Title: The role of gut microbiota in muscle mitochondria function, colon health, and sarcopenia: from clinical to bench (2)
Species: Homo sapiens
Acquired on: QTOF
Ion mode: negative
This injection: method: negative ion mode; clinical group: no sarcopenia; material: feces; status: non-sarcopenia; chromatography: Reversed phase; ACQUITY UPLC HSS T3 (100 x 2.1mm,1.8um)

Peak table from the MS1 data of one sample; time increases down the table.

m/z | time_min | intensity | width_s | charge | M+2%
718.969 | 0.71 | 5.4e2 | 2 | - | -
227.102 | 0.71 | 4.9e2 | 3 | - | -
434.976 | 0.71 | 4.5e2 | 2 | - | -
418.941 | 0.71 | 4.0e2 | 2 | - | -
337.000 | 0.71 | 3.9e2 | 3 | - | -
98.957 | 0.72 | 1.4e3 | 3 | - | -
134.961 | 0.72 | 1.2e3 | 2 | - | -
383.004 | 0.72 | 8.6e2 | 2 | - | -
216.919 | 0.72 | 8.0e2 | 2 | - | -
494.957 | 0.72 | 5.4e2 | 2 | - | -
118.969 | 0.73 | 1.0e3 | 3 | - | -
259.019 | 0.73 | 9.5e2 | 2 | - | -
254.997 | 0.73 | 5.9e2 | 6 | - | -
369.112 | 0.73 | 5.3e2 | 2 | - | -
255.018 | 0.74 | 8.9e2 | 2 | - | -
258.984 | 0.74 | 7.9e2 | 5 | - | -
381.108 | 0.74 | 6.6e2 | 3 | - | -
214.020 | 0.74 | 6.2e2 | 3 | - | -
132.947 | 0.74 | 5.2e2 | 3 | - | -
387.059 | 0.74 | 5.2e2 | 2 | - | -
260.982 | 0.74 | 4.8e2 | 3 | - | -
315.038 | 0.74 | 3.8e2 | 2 | - | -
110.985 | 0.74 | 1.3e3 | 3 | - | -
194.956 | 0.74 | 1.2e3 | 2 | - | -
119.947 | 0.74 | 8.1e2 | 4 | - | -
421.065 | 0.74 | 5.3e2 | 2 | - | -
226.039 | 0.74 | 4.3e2 | 6 | - | -
165.040 | 0.74 | 4.0e2 | 2 | - | -
372.062 | 0.75 | 1.0e3 | 3 | - | -
334.970 | 0.75 | 9.4e2 | 3 | - | -
485.049 | 0.75 | 9.2e2 | 2 | - | -
197.013 | 0.75 | 7.9e2 | 3 | - | -
276.982 | 0.75 | 5.0e2 | 2 | - | -
132.991 | 0.75 | 4.4e2 | 2 | - | -
501.026 | 0.76 | 1.3e3 | 2 | - | -
403.058 | 0.76 | 1.2e3 | 2 | - | -
274.959 | 0.76 | 4.7e2 | 3 | - | -
356.961 | 0.76 | 2.9e2 | 2 | - | -
230.051 | 0.77 | 1.3e3 | 4 | - | -
220.996 | 0.77 | 1.2e3 | 2 | - | -
599.003 | 0.77 | 1.1e3 | 3 | - | -
168.028 | 0.77 | 5.4e2 | 5 | - | -
262.074 | 0.77 | 5.4e2 | 2 | - | -
246.029 | 0.77 | 4.2e2 | 2 | - | -
184.002 | 0.77 | 3.9e2 | 4 | - | -
454.938 | 0.77 | 3.6e2 | 3 | - | -
278.052 | 0.77 | 3.6e2 | 2 | - | -
314.980 | 0.78 | 1.3e3 | 2 | - | -
398.978 | 0.78 | 8.3e2 | 2 | - | -
187.010 | 0.78 | 6.4e2 | 2 | - | -
171.015 | 0.78 | 4.8e2 | 3 | - | -
170.045 | 0.78 | 3.6e2 | 6 | - | -
560.985 | 0.79 | 9.1e2 | 2 | - | -
418.972 | 0.79 | 5.6e2 | 2 | - | -
402.997 | 0.79 | 4.6e2 | 2 | - | -
149.102 | 0.79 | 4.1e2 | 2 | - | -
464.042 | 0.79 | 1.3e3 | 2 | - | -
285.071 | 0.79 | 9.7e2 | 2 | - | -
340.086 | 0.79 | 7.3e2 | 2 | - | -
286.061 | 0.79 | 5.7e2 | 3 | - | -
448.066 | 0.79 | 5.3e2 | 2 | - | -
345.250 | 0.79 | 3.9e2 | 2 | - | -
198.075 | 0.80 | 1.3e3 | 2 | - | -
274.061 | 0.80 | 6.7e2 | 2 | - | -
223.138 | 0.80 | 6.6e2 | 2 | - | -
481.097 | 0.80 | 4.9e2 | 2 | - | -
399.148 | 0.80 | 3.1e2 | 5 | - | -
118.051 | 0.81 | 1.1e3 | 5 | - | -
140.072 | 0.81 | 9.8e2 | 3 | - | -
220.082 | 0.81 | 9.1e2 | 3 | - | -
142.051 | 0.81 | 8.5e2 | 3 | - | -
299.135 | 0.81 | 8.0e2 | 3 | - | -
181.072 | 0.81 | 7.3e2 | 4 | - | -
134.036 | 0.81 | 6.4e2 | 2 | - | -
225.044 | 0.81 | 5.4e2 | 5 | - | -
83.014 | 0.81 | 5.3e2 | 3 | - | -
124.051 | 0.81 | 5.2e2 | 2 | - | -
227.114 | 0.81 | 5.0e2 | 3 | - | -
401.128 | 0.81 | 4.6e2 | 4 | - | -
322.114 | 0.81 | 4.3e2 | 4 | - | -
288.110 | 0.81 | 4.2e2 | 3 | - | -
154.061 | 0.81 | 4.1e2 | 3 | - | -
138.056 | 0.81 | 4.0e2 | 3 | - | -
981.018 | 0.81 | 3.8e2 | 3 | - | -
158.082 | 0.82 | 1.2e3 | 3 | - | -
334.074 | 0.82 | 1.1e3 | 2 | - | -
403.146 | 0.82 | 1.1e3 | 2 | - | -
149.046 | 0.82 | 1.0e3 | 4 | - | -
131.083 | 0.82 | 9.6e2 | 6 | - | -
139.051 | 0.82 | 8.1e2 | 2 | - | -
143.035 | 0.82 | 8.0e2 | 4 | - | -
135.067 | 0.82 | 7.7e2 | 2 | - | -
131.035 | 0.82 | 7.6e2 | 5 | - | -
238.083 | 0.82 | 7.1e2 | 3 | - | -
412.144 | 0.82 | 6.9e2 | 2 | - | -
229.093 | 0.82 | 6.2e2 | 2 | - | -
503.160 | 0.82 | 5.2e2 | 3 | - | -
195.078 | 0.82 | 5.1e2 | 2 | - | -
110.037 | 0.82 | 3.8e2 | 2 | - | -
240.062 | 0.82 | 3.4e2 | 3 | - | -
405.151 | 0.83 | 1.2e3 | 3 | - | -
260.077 | 0.83 | 1.2e3 | 4 | - | -
545.173 | 0.83 | 9.8e2 | 4 | - | -
688.229 | 0.83 | 9.0e2 | 3 | - | -
73.030 | 0.83 | 7.6e2 | 3 | - | -
484.165 | 0.83 | 7.6e2 | 3 | - | -
440.176 | 0.83 | 7.3e2 | 2 | - | -
172.008 | 0.83 | 7.2e2 | 3 | - | -
193.071 | 0.83 | 7.2e2 | 3 | - | -
454.155 | 0.83 | 6.9e2 | 2 | - | -
187.108 | 0.83 | 6.7e2 | 2 | - | -
110.959 | 0.83 | 6.5e2 | 2 | - | -
498.181 | 0.83 | 6.4e2 | 3 | - | -
112.041 | 0.83 | 4.7e2 | 3 | - | -
468.171 | 0.83 | 4.7e2 | 2 | - | -
155.035 | 0.83 | 4.7e2 | 4 | - | -
281.088 | 0.83 | 4.7e2 | 3 | - | -
525.193 | 0.83 | 4.6e2 | 2 | - | -
105.020 | 0.83 | 3.9e2 | 2 | - | -
95.015 | 0.83 | 3.9e2 | 6 | - | -
426.160 | 0.83 | 3.7e2 | 2 | - | -
610.204 | 0.83 | 3.6e2 | 2 | - | -
339.093 | 0.84 | 1.3e3 | 3 | - | -
163.061 | 0.84 | 1.3e3 | 3 | - | -
193.035 | 0.84 | 1.2e3 | 1 | - | -
485.150 | 0.84 | 1.1e3 | 4 | - | -
199.061 | 0.84 | 1.0e3 | 3 | - | -
377.085 | 0.84 | 9.9e2 | 4 | - | -
251.077 | 0.84 | 9.3e2 | 4 | - | -
165.040 | 0.84 | 8.9e2 | 2 | - | -
301.079 | 0.84 | 7.8e2 | 2 | - | -
215.033 | 0.84 | 6.8e2 | 4 | - | -
316.114 | 0.84 | 6.7e2 | 2 | - | -
127.040 | 0.84 | 6.7e2 | 5 | - | -
176.057 | 0.84 | 6.3e2 | 2 | - | -
496.166 | 0.84 | 6.0e2 | 2 | - | -
295.102 | 0.84 | 5.7e2 | 2 | - | -
216.089 | 0.84 | 5.5e2 | 3 | - | -
205.072 | 0.84 | 5.5e2 | 2 | - | -
237.060 | 0.84 | 5.5e2 | 3 | - | -
471.136 | 0.84 | 5.4e2 | 2 | - | -
466.154 | 0.84 | 4.9e2 | 3 | - | -
94.030 | 0.84 | 4.9e2 | 3 | - | -
452.139 | 0.84 | 4.8e2 | 2 | - | -
108.046 | 0.84 | 4.8e2 | 2 | - | -
302.096 | 0.84 | 4.8e2 | 2 | - | -
158.046 | 0.84 | 4.7e2 | 2 | - | -
262.089 | 0.84 | 3.9e2 | 3 | - | -
290.044 | 0.84 | 3.8e2 | 3 | - | -
461.187 | 0.84 | 3.8e2 | 2 | - | -
116.928 | 0.84 | 3.7e2 | 2 | - | -
136.992 | 0.84 | 3.6e2 | 3 | - | -
512.156 | 0.84 | 3.5e2 | 2 | - | -
438.159 | 0.84 | 3.4e2 | 2 | - | -
287.077 | 0.84 | 1.3e3 | 3 | 1 | -
115.004 | 0.84 | 1.3e3 | 2 | - | -
155.002 | 0.84 | 1.2e3 | 3 | - | -
133.015 | 0.84 | 1.2e3 | 2 | - | -
160.062 | 0.84 | 1.2e3 | 4 | - | -
215.056 | 0.84 | 1.2e3 | 3 | - | -
521.127 | 0.84 | 1.2e3 | 3 | 1 | 43
164.986 | 0.84 | 1.2e3 | 4 | - | -
228.052 | 0.84 | 1.1e3 | 2 | - | -
103.040 | 0.84 | 1.1e3 | 3 | - | -
175.072 | 0.84 | 1.1e3 | 2 | - | -
508.166 | 0.84 | 1.1e3 | 3 | - | -
233.067 | 0.84 | 1.1e3 | 3 | - | -
217.072 | 0.84 | 1.1e3 | 2 | - | -
132.067 | 0.84 | 1.0e3 | 2 | - | -
300.120 | 0.84 | 9.8e2 | 4 | - | -
292.103 | 0.84 | 9.5e2 | 2 | - | -
217.035 | 0.84 | 8.9e2 | 2 | - | -
257.067 | 0.84 | 8.5e2 | 3 | - | -
503.116 | 0.84 | 8.3e2 | 3 | - | -
321.081 | 0.84 | 7.8e2 | 3 | - | -
244.084 | 0.84 | 7.7e2 | 3 | - | -
263.077 | 0.84 | 7.6e2 | 3 | - | -
137.025 | 0.84 | 7.6e2 | 3 | - | -
184.063 | 0.84 | 7.1e2 | 7 | - | -
350.110 | 0.84 | 7.0e2 | 3 | - | -
117.020 | 0.84 | 7.0e2 | 3 | - | -
219.051 | 0.84 | 6.9e2 | 3 | - | -
467.139 | 0.84 | 6.7e2 | 2 | - | -
185.046 | 0.84 | 6.7e2 | 3 | - | -
335.063 | 0.84 | 6.5e2 | 3 | - | -
128.072 | 0.84 | 6.3e2 | 2 | - | -
245.068 | 0.84 | 6.0e2 | 3 | - | -
236.024 | 0.84 | 5.9e2 | 2 | - | -
189.040 | 0.84 | 5.9e2 | 2 | - | -
213.008 | 0.84 | 5.7e2 | 3 | - | -
171.030 | 0.84 | 5.6e2 | 2 | - | -
647.201 | 0.84 | 5.3e2 | 2 | - | -
291.072 | 0.84 | 5.2e2 | 3 | - | -
277.093 | 0.84 | 5.2e2 | 4 | - | -
449.128 | 0.84 | 5.2e2 | 2 | - | -
336.087 | 0.84 | 5.0e2 | 2 | - | -
246.061 | 0.84 | 4.8e2 | 2 | - | -
232.083 | 0.84 | 4.6e2 | 3 | - | -
309.082 | 0.84 | 4.5e2 | 2 | - | -
483.136 | 0.84 | 4.5e2 | 2 | - | -
166.018 | 0.84 | 4.5e2 | 2 | - | -
308.099 | 0.84 | 4.4e2 | 2 | - | -
379.084 | 0.84 | 4.4e2 | 2 | - | -
190.072 | 0.84 | 4.2e2 | 3 | - | -
235.082 | 0.84 | 4.1e2 | 2 | - | -
218.068 | 0.84 | 4.1e2 | 2 | - | -
154.051 | 0.84 | 4.0e2 | 2 | - | -
167.001 | 0.84 | 3.9e2 | 3 | - | -
419.126 | 0.84 | 3.9e2 | 2 | - | -
164.003 | 0.84 | 3.8e2 | 2 | - | -
446.134 | 0.84 | 2.7e2 | 2 | - | -
176.002 | 0.85 | 1.2e3 | 3 | - | -
181.017 | 0.85 | 1.1e3 | 4 | - | -
501.091 | 0.85 | 8.9e2 | 2 | - | -
269.033 | 0.85 | 8.6e2 | 2 | - | -
351.087 | 0.85 | 8.6e2 | 2 | - | -
243.061 | 0.85 | 8.0e2 | 5 | - | -
125.025 | 0.85 | 7.9e2 | 3 | - | -
97.030 | 0.85 | 7.9e2 | 3 | - | -
275.078 | 0.85 | 7.9e2 | 3 | - | -
214.072 | 0.85 | 7.8e2 | 3 | - | -
293.088 | 0.85 | 7.6e2 | 3 | - | -
187.072 | 0.85 | 7.5e2 | 4 | - | -
349.071 | 0.85 | 6.8e2 | 2 | - | -
144.066 | 0.85 | 6.5e2 | 4 | - | -
369.049 | 0.85 | 5.9e2 | 2 | - | -
333.085 | 0.85 | 5.9e2 | 2 | - | -
115.041 | 0.85 | 5.8e2 | 3 | - | -
303.073 | 0.85 | 5.8e2 | 2 | - | -
231.051 | 0.85 | 5.7e2 | 3 | - | -
197.013 | 0.85 | 5.7e2 | 3 | - | -
263.023 | 0.85 | 5.7e2 | 3 | - | -
358.093 | 0.85 | 5.4e2 | 3 | - | -
291.019 | 0.85 | 5.2e2 | 2 | - | -
484.122 | 0.85 | 5.1e2 | 2 | - | -
153.022 | 0.85 | 4.9e2 | 3 | - | -
140.083 | 0.85 | 4.8e2 | 2 | - | -
331.079 | 0.85 | 4.7e2 | 3 | - | -
278.034 | 0.85 | 4.4e2 | 2 | - | -
151.008 | 0.85 | 4.2e2 | 4 | - | -
505.118 | 0.85 | 4.1e2 | 2 | - | -
354.050 | 0.85 | 4.1e2 | 2 | - | -
303.120 | 0.85 | 3.8e2 | 2 | - | -
111.046 | 0.85 | 3.8e2 | 2 | - | -
338.056 | 0.85 | 3.7e2 | 3 | - | -
419.083 | 0.85 | 3.6e2 | 2 | - | -
196.976 | 0.85 | 3.3e2 | 2 | - | -
955.968 | 0.85 | 3.3e2 | 8 | - | -
683.179 | 0.85 | 3.1e2 | 2 | - | -
283.078 | 0.85 | 2.9e2 | 2 | - | -
368.083 | 0.86 | 1.1e3 | 2 | - | -
224.067 | 0.86 | 1.0e3 | 2 | - | -
209.048 | 0.86 | 7.5e2 | 2 | - | -
548.146 | 0.86 | 6.2e2 | 3 | - | -
167.038 | 0.86 | 5.7e2 | 6 | - | -
289.064 | 0.86 | 5.5e2 | 2 | - | -
197.047 | 0.86 | 4.5e2 | 5 | - | -
98.025 | 0.86 | 3.3e2 | 2 | - | -
111.021 | 0.87 | 1.2e3 | 4 | - | -
249.007 | 0.87 | 1.0e3 | 3 | - | -
333.029 | 0.87 | 5.9e2 | 2 | - | -
191.003 | 0.88 | 6.2e2 | 3 | - | -
157.036 | 0.89 | 1.3e3 | 3 | - | -
178.979 | 0.89 | 6.7e2 | 5 | - | -
299.004 | 0.89 | 4.3e2 | 3 | - | -
303.023 | 0.89 | 4.0e2 | 3 | - | -
485.048 | 0.89 | 1.2e3 | 2 | - | -
318.992 | 0.89 | 1.1e3 | 2 | - | -
301.027 | 0.89 | 9.6e2 | 2 | - | -
397.008 | 0.89 | 8.4e2 | 2 | - | -
304.001 | 0.89 | 8.2e2 | 3 | - | -
517.002 | 0.89 | 8.0e2 | 2 | - | -
320.990 | 0.89 | 7.2e2 | 2 | - | -
426.073 | 0.89 | 6.9e2 | 3 | - | -
321.966 | 0.89 | 6.7e2 | 3 | - | -
334.970 | 0.89 | 6.7e2 | 2 | - | -
179.955 | 0.89 | 5.6e2 | 3 | - | -
504.000 | 0.89 | 5.4e2 | 2 | - | -
364.963 | 0.89 | 4.1e2 | 2 | - | -
141.004 | 0.89 | 3.7e2 | 5 | - | -
254.997 | 0.89 | 3.2e2 | 2 | - | -
192.958 | 0.90 | 1.1e3 | 4 | - | -
284.064 | 0.90 | 9.8e2 | 6 | - | -
151.026 | 0.90 | 8.9e2 | 8 | - | -
360.061 | 0.90 | 8.7e2 | 3 | - | -
350.984 | 0.90 | 6.5e2 | 2 | - | -
222.952 | 0.90 | 5.3e2 | 4 | - | -
300.041 | 0.90 | 4.9e2 | 7 | - | -
285.065 | 0.90 | 4.7e2 | 7 | - | -
377.966 | 0.90 | 4.3e2 | 2 | - | -
336.940 | 0.90 | 4.1e2 | 2 | - | -
194.956 | 0.90 | 3.9e2 | 4 | - | -
331.968 | 0.90 | 3.7e2 | 2 | - | -
169.018 | 0.91 | 6.6e2 | 5 | - | -
291.988 | 0.91 | 6.6e2 | 12 | - | -
220.995 | 0.91 | 3.8e2 | 3 | - | -
195.933 | 0.91 | 2.8e2 | 3 | - | -
119.947 | 0.92 | 5.5e2 | 3 | - | -
165.913 | 0.92 | 5.3e2 | 12 | - | -
232.975 | 0.92 | 3.1e2 | 3 | - | -
178.951 | 0.93 | 1.0e3 | 5 | - | -
287.050 | 0.93 | 8.0e2 | 12 | - | -
225.931 | 0.93 | 4.9e2 | 12 | - | -
278.034 | 0.93 | 2.5e2 | 2 | - | -
194.928 | 0.94 | 1.1e3 | 13 | - | -
204.078 | 0.94 | 4.3e2 | 4 | - | -
78.035 | 0.95 | 5.3e2 | 4 | - | -
368.082 | 0.95 | 4.2e2 | 4 | - | -
267.018 | 0.95 | 3.4e2 | 4 | - | -
144.066 | 0.95 | 3.1e2 | 3 | - | -
322.020 | 0.96 | 2.9e2 | 4 | - | -
94.031 | 0.96 | 2.8e2 | 4 | - | -
259.021 | 0.97 | 6.4e2 | 12 | - | -
209.949 | 0.97 | 5.4e2 | 4 | - | -
186.040 | 0.97 | 3.9e2 | 5 | - | -
82.954 | 0.97 | 3.7e2 | 5 | - | -
384.934 | 0.97 | 3.5e2 | 16 | - | -
216.052 | 0.97 | 2.9e2 | 3 | - | -
222.992 | 0.98 | 6.6e2 | 5 | - | -
299.136 | 0.98 | 4.7e2 | 4 | - | -
130.051 | 0.98 | 4.2e2 | 9 | - | -
258.992 | 0.99 | 9.4e2 | 5 | - | -
289.067 | 0.99 | 8.2e2 | 5 | - | -
130.088 | 0.99 | 5.1e2 | 5 | - | -
137.025 | 0.99 | 4.5e2 | 8 | - | -
133.015 | 0.99 | 6.6e2 | 5 | - | -
115.004 | 0.99 | 4.0e2 | 14 | - | -
186.077 | 0.99 | 3.4e2 | 9 | - | -
215.057 | 0.99 | 3.1e2 | 3 | - | -
287.077 | 1.00 | 3.8e2 | 5 | - | -
174.077 | 1.00 | 3.0e2 | 3 | - | -
117.021 | 1.00 | 2.7e2 | 4 | - | -
130.943 | 1.01 | 5.3e2 | 12 | - | -
201.077 | 1.01 | 4.6e2 | 5 | - | -
159.067 | 1.01 | 4.1e2 | 3 | - | -
132.031 | 1.02 | 3.7e2 | 11 | - | -
981.015 | 1.02 | 3.7e2 | 11 | - | -
232.975 | 1.02 | 3.6e2 | 4 | - | -
115.041 | 1.03 | 2.6e2 | 5 | - | -
274.141 | 1.04 | 7.6e2 | 3 | - | -
310.116 | 1.04 | 5.5e2 | 3 | - | -
337.136 | 1.04 | 1.2e3 | 5 | - | -
122.894 | 1.06 | 4.0e2 | 4 | - | -
192.958 | 1.06 | 3.9e2 | 5 | - | -
257.819 | 1.09 | 1.3e3 | 3 | - | -
177.845 | 1.09 | 5.5e2 | 2 | - | -
168.888 | 1.09 | 3.1e2 | 4 | - | -
125.874 | 1.09 | 1.2e3 | 4 | - | -
179.841 | 1.09 | 8.1e2 | 2 | - | -
127.871 | 1.09 | 7.4e2 | 4 | - | -
170.884 | 1.09 | 3.0e2 | 2 | - | -
209.949 | 1.10 | 9.4e2 | 2 | - | -
187.108 | 1.10 | 3.5e2 | 3 | - | -
187.072 | 1.12 | 1.1e3 | 2 | - | -
530.135 | 1.12 | 1.1e3 | 3 | - | -
548.145 | 1.12 | 9.5e2 | 3 | - | -
415.171 | 1.12 | 9.1e2 | 2 | - | -
421.065 | 1.12 | 9.0e2 | 3 | - | -
503.116 | 1.12 | 8.6e2 | 3 | - | -
300.120 | 1.12 | 8.3e2 | 3 | - | -
228.098 | 1.12 | 8.2e2 | 2 | - | -
313.140 | 1.12 | 8.1e2 | 2 | - | -
335.120 | 1.12 | 7.7e2 | 2 | - | -
349.088 | 1.12 | 7.0e2 | 2 | - | -
583.117 | 1.12 | 6.8e2 | 2 | - | -
370.096 | 1.12 | 5.2e2 | 2 | - | -
361.073 | 1.12 | 5.0e2 | 8 | - | -
97.960 | 1.12 | 4.9e2 | 57 | - | -
125.026 | 1.12 | 3.1e2 | 2 | - | -
683.179 | 1.12 | 3.0e2 | 2 | - | -
505.115 | 1.12 | 2.7e2 | 2 | - | -
341.064 | 1.13 | 1.4e3 | 3 | 1 | 44
92.026 | 1.13 | 1.2e3 | 2 | - | -
214.072 | 1.13 | 1.1e3 | 2 | - | -
230.067 | 1.13 | 1.0e3 | 6 | - | -
82.955 | 1.13 | 9.1e2 | 3 | - | -
185.056 | 1.13 | 9.0e2 | 2 | - | -
131.035 | 1.13 | 8.9e2 | 3 | - | -
113.025 | 1.13 | 8.5e2 | 3 | - | -
521.127 | 1.13 | 8.3e2 | 3 | - | -
350.117 | 1.13 | 8.0e2 | 2 | - | -
199.061 | 1.13 | 7.9e2 | 2 | - | -
148.044 | 1.13 | 7.6e2 | 2 | - | -
565.106 | 1.13 | 7.3e2 | 3 | - | -
485.148 | 1.13 | 6.0e2 | 2 | - | -
403.054 | 1.13 | 5.9e2 | 2 | - | -
233.066 | 1.13 | 5.1e2 | 2 | - | -
203.056 | 1.13 | 4.9e2 | 9 | - | -
261.006 | 1.13 | 4.8e2 | 2 | - | -
275.078 | 1.13 | 4.7e2 | 2 | - | -
272.079 | 1.13 | 4.6e2 | 6 | - | -
467.139 | 1.13 | 4.5e2 | 3 | - | -
281.125 | 1.13 | 4.4e2 | 4 | - | -
184.064 | 1.13 | 4.1e2 | 6 | - | -
143.035 | 1.13 | 4.0e2 | 5 | - | -
94.030 | 1.13 | 3.9e2 | 2 | - | -
179.057 | 1.13 | 3.9e2 | 2 | - | -
225.007 | 1.13 | 3.7e2 | 5 | - | -
160.062 | 1.13 | 3.4e2 | 2 | - | -
239.059 | 1.13 | 3.1e2 | 2 | - | -
